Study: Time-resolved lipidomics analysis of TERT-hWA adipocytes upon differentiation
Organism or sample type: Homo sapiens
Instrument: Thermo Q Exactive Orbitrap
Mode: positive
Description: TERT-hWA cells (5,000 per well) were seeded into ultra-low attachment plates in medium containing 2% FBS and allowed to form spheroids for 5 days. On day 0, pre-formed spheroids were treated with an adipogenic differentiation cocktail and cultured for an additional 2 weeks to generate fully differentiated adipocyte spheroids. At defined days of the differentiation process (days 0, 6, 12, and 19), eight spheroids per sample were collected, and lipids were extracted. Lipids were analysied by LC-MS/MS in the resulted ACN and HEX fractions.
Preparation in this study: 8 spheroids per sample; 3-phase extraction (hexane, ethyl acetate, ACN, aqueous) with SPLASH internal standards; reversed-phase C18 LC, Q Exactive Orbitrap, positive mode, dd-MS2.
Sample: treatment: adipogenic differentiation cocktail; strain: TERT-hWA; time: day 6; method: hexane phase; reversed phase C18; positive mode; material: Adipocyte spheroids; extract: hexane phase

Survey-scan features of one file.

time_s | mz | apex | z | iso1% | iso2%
1662 | 267.2321 | 6.4e4 | - | - | -
1662 | 258.1705 | 6.2e4 | - | - | -
1662 | 338.3420 | 5.5e4 | - | - | -
1662 | 295.1157 | 5.5e4 | - | - | -
1662 | 362.2273 | 5.2e4 | - | - | -
1662 | 332.3315 | 5.0e4 | - | - | -
1662 | 290.1604 | 4.9e4 | - | - | -
1662 | 539.1641 | 4.4e4 | - | - | -
1662 | 301.9885 | 3.8e4 | - | - | -
1664 | 328.0119 | 2.3e5 | - | - | -
1664 | 279.2322 | 1.4e5 | - | - | -
1664 | 380.2800 | 1.3e5 | - | - | -
1664 | 283.8401 | 8.9e4 | - | - | -
1664 | 646.4604 | 7.7e4 | - | - | -
1664 | 405.8494 | 7.7e4 | - | - | -
1664 | 336.2022 | 5.4e4 | - | - | -
1664 | 365.9196 | 5.1e4 | - | - | -
1664 | 483.8657 | 4.8e4 | - | - | -
1664 | 355.2891 | 4.4e4 | - | - | -
1664 | 293.1364 | 4.0e4 | - | - | -
1664 | 385.1831 | 3.8e4 | - | - | -
1667 | 478.3902 | 2.5e5 | - | - | -
1667 | 255.1595 | 1.9e5 | - | - | -
1667 | 320.8717 | 1.3e5 | - | - | -
1667 | 347.8906 | 1.2e5 | - | - | -
1667 | 288.1808 | 7.3e4 | - | - | -
1667 | 379.2529 | 5.8e4 | - | - | -
1667 | 257.2114 | 5.3e4 | - | - | -
1667 | 458.8444 | 4.8e4 | - | - | -
1667 | 538.8007 | 4.2e4 | - | - | -
1667 | 391.3113 | 4.0e4 | - | - | -
1667 | 263.2011 | 3.7e4 | - | - | -
1670 | 475.4156 | 2.1e5 | - | - | -
1670 | 364.3426 | 1.9e5 | - | - | -
1670 | 296.2073 | 9.4e4 | - | - | -
1670 | 500.2439 | 6.8e4 | - | - | -
1670 | 349.2372 | 6.0e4 | - | - | -
1670 | 341.0941 | 4.6e4 | - | - | -
1670 | 290.9525 | 4.5e4 | - | - | -
1672 | 628.5002 | 9.1e4 | - | - | -
1672 | 469.3937 | 8.8e4 | - | - | -
1672 | 338.2325 | 7.8e4 | - | - | -
1672 | 281.8430 | 7.6e4 | - | - | -
1672 | 334.1864 | 6.3e4 | - | - | -
1672 | 419.3523 | 6.2e4 | - | - | -
1672 | 260.1497 | 6.0e4 | - | - | -
1672 | 325.2926 | 5.3e4 | - | - | -
1672 | 330.2642 | 4.9e4 | - | - | -
1672 | 702.5371 | 4.7e4 | - | - | -
1672 | 267.2687 | 4.6e4 | - | - | -
1672 | 529.4622 | 4.5e4 | - | - | -
1672 | 356.3892 | 4.2e4 | - | - | -
1675 | 265.2167 | 1.6e5 | - | - | -
1675 | 285.9649 | 9.6e4 | - | - | -
1675 | 307.1898 | 4.5e4 | - | - | -
1677 | 483.4095 | 1.3e5 | - | - | -
1677 | 252.1890 | 1.2e5 | - | - | -
1677 | 479.3938 | 9.1e4 | - | - | -
1677 | 386.9191 | 8.2e4 | - | - | -
1677 | 751.5630 | 5.7e4 | - | - | -
1677 | 761.2217 | 5.2e4 | - | - | -
1677 | 394.3015 | 4.8e4 | - | - | -
1677 | 419.8152 | 4.5e4 | - | - | -
1677 | 692.8348 | 4.4e4 | - | - | -
1680 | 330.0090 | 2.3e5 | - | - | -
1680 | 357.1472 | 8.9e4 | - | - | -
1680 | 326.3422 | 6.3e4 | - | - | -
1680 | 330.1702 | 5.9e4 | - | - | -
1680 | 374.3270 | 4.9e4 | - | - | -
1680 | 310.2006 | 4.6e4 | - | - | -
1683 | 399.2300 | 2.5e5 | 1 | 32 | -
1685 | 571.4619 | 9.2e4 | - | - | -
1685 | 326.2691 | 7.9e4 | - | - | -
1685 | 336.5681 | 6.6e4 | - | - | -
1685 | 773.2755 | 6.0e4 | - | - | -
1685 | 384.3475 | 5.7e4 | - | - | -
1685 | 279.1435 | 4.9e4 | - | - | -
1685 | 288.2536 | 4.9e4 | - | - | -
1685 | 328.2486 | 4.7e4 | - | - | -
1685 | 341.2673 | 4.6e4 | - | - | -
1685 | 291.1942 | 4.2e4 | - | - | -
1688 | 272.2225 | 5.7e4 | - | - | -
1688 | 369.1891 | 5.5e4 | - | - | -
1688 | 300.2171 | 5.2e4 | - | - | -
1688 | 343.1316 | 4.9e4 | - | - | -
1688 | 389.1125 | 4.3e4 | - | - | -
1688 | 417.8182 | 4.0e4 | - | - | -
1691 | 832.2417 | 4.6e4 | - | - | -
1693 | 556.4429 | 1.9e5 | 1 | 37 | -
1693 | 264.9102 | 8.4e4 | - | - | -
1693 | 287.9618 | 8.1e4 | - | - | -
1693 | 378.8307 | 6.4e4 | - | - | -
1693 | 305.1724 | 4.9e4 | - | - | -
1693 | 280.1756 | 4.7e4 | - | - | -
1693 | 320.2071 | 4.7e4 | - | - | -
1696 | 359.8594 | 8.6e4 | - | - | -
1696 | 388.8595 | 8.1e4 | - | - | -
1696 | 303.2898 | 7.5e4 | - | - | -
1696 | 362.2161 | 4.9e4 | - | - | -
1696 | 303.9853 | 4.7e4 | - | - | -
1699 | 289.2741 | 1.9e5 | - | - | -
1699 | 456.8475 | 8.1e4 | - | - | -
1699 | 415.8781 | 6.5e4 | - | - | -
1699 | 365.9193 | 4.7e4 | - | - | -
1699 | 407.8464 | 4.5e4 | - | - | -
1699 | 346.2229 | 4.4e4 | - | - | -
1701 | 315.2535 | 1.2e5 | - | - | -
1701 | 291.8718 | 7.5e4 | - | - | -
1701 | 297.1315 | 5.9e4 | - | - | -
1701 | 311.2203 | 5.4e4 | - | - | -
1704 | 309.1314 | 4.3e4 | - | - | -
1707 | 332.2066 | 1.1e5 | - | - | -
1709 | 291.2533 | 1.6e5 | - | - | -
1709 | 293.1969 | 1.4e5 | - | - | -
1709 | 520.4376 | 6.3e4 | - | - | -
1709 | 592.8218 | 4.6e4 | - | - | -
1709 | 555.1775 | 4.3e4 | - | - | -
1712 | 527.4357 | 1.1e5 | - | - | -
1712 | 277.1420 | 8.3e4 | - | - | -
1712 | 513.4199 | 8.1e4 | - | - | -
1712 | 754.3387 | 7.8e4 | - | - | -
1712 | 562.5209 | 7.5e4 | - | - | -
1712 | 432.2814 | 5.0e4 | - | - | -
1712 | 290.1603 | 4.8e4 | - | - | -
1712 | 385.1833 | 4.5e4 | - | - | -
1715 | 450.3586 | 1.1e5 | - | - | -
1715 | 266.1966 | 3.8e4 | - | - | -
1717 | 284.2223 | 5.8e4 | - | - | -
1717 | 577.5394 | 5.0e4 | - | - | -
1717 | 355.2817 | 4.8e4 | - | - | -
1720 | 366.2644 | 1.0e5 | - | - | -
1720 | 464.2929 | 5.8e4 | - | - | -
1720 | 409.9183 | 4.0e4 | - | - | -
1723 | 294.1552 | 1.5e5 | - | - | -
1723 | 253.1801 | 1.4e5 | - | - | -
1723 | 483.8658 | 4.8e4 | - | - | -
1725 | 252.9976 | 1.3e5 | - | - | -
1725 | 390.8563 | 6.0e4 | - | - | -
1725 | 458.8443 | 5.0e4 | - | - | -
1725 | 349.2374 | 4.8e4 | - | - | -
1725 | 389.1124 | 4.4e4 | - | - | -
1728 | 601.4722 | 4.9e4 | - | - | -
1728 | 529.4626 | 4.5e4 | - | - | -
1728 | 307.1893 | 4.2e4 | - | - | -
1728 | 417.8184 | 4.2e4 | - | - | -
1728 | 590.5522 | 3.9e4 | - | - | -
1731 | 428.1995 | 1.3e5 | - | - | -
1731 | 641.8384 | 4.9e4 | - | - | -
1731 | 702.8649 | 4.6e4 | - | - | -
1731 | 263.1640 | 4.0e4 | - | - | -
1733 | 399.3477 | 5.2e4 | - | - | -
1733 | 309.2840 | 4.5e4 | - | - | -
1736 | 338.2693 | 1.2e5 | - | - | -
1736 | 541.4513 | 5.7e4 | - | - | -
1736 | 553.1984 | 5.2e4 | - | - | -
1736 | 295.2634 | 5.1e4 | - | - | -
1739 | 570.4588 | 2.5e5 | - | - | -
1739 | 736.5440 | 5.0e4 | - | - | -
1741 | 260.1861 | 1.8e5 | - | - | -
1741 | 445.6368 | 7.0e4 | - | - | -
1741 | 371.1016 | 4.9e4 | - | - | -
1741 | 303.9853 | 4.4e4 | - | - | -
1747 | 320.2436 | 6.0e4 | - | - | -
1747 | 308.2074 | 5.6e4 | - | - | -
1747 | 307.2253 | 4.3e4 | - | - | -
1747 | 320.2072 | 4.2e4 | - | - | -
1747 | 261.2216 | 4.0e4 | - | - | -
1749 | 279.1799 | 1.1e5 | - | - | -
1749 | 368.2648 | 6.3e4 | - | - | -
1749 | 286.2017 | 5.6e4 | - | - | -
1749 | 702.5371 | 4.5e4 | - | - | -
1752 | 260.1942 | 9.5e4 | - | - | -
1752 | 409.3726 | 7.6e4 | - | - | -
1754 | 277.2158 | 4.4e4 | - | - | -
1754 | 365.3461 | 4.1e4 | - | - | -
1754 | 309.1314 | 4.1e4 | - | - | -
1757 | 369.2979 | 4.7e4 | - | - | -
1760 | 332.0060 | 7.8e4 | - | - | -
1760 | 353.2306 | 4.2e4 | - | - | -
1760 | 430.3899 | 4.1e4 | - | - | -
1760 | 368.4255 | 4.1e4 | - | - | -
1762 | 363.3111 | 4.7e4 | - | - | -
1765 | 283.1903 | 6.8e4 | - | - | -
1765 | 432.2812 | 6.1e4 | - | - | -
1765 | 316.2122 | 6.0e4 | - | - | -
1765 | 498.4008 | 5.7e4 | - | - | -
1765 | 356.3892 | 4.7e4 | - | - | -
1765 | 385.1840 | 4.7e4 | - | - | -
1768 | 285.2428 | 8.2e4 | - | - | -
1768 | 330.3007 | 6.2e4 | - | - | -
1768 | 327.1786 | 5.5e4 | - | - | -
1768 | 626.8453 | 4.6e4 | - | - | -
1770 | 288.2255 | 1.1e5 | - | - | -
1770 | 255.1959 | 1.0e5 | - | - | -
1773 | 330.9004 | 1.8e5 | - | - | -
1773 | 256.1759 | 7.8e4 | - | - | -
1773 | 295.2634 | 4.8e4 | - | - | -
1773 | 378.8309 | 4.7e4 | - | - | -
1773 | 761.2218 | 4.7e4 | - | - | -
1773 | 362.2274 | 4.5e4 | - | - | -
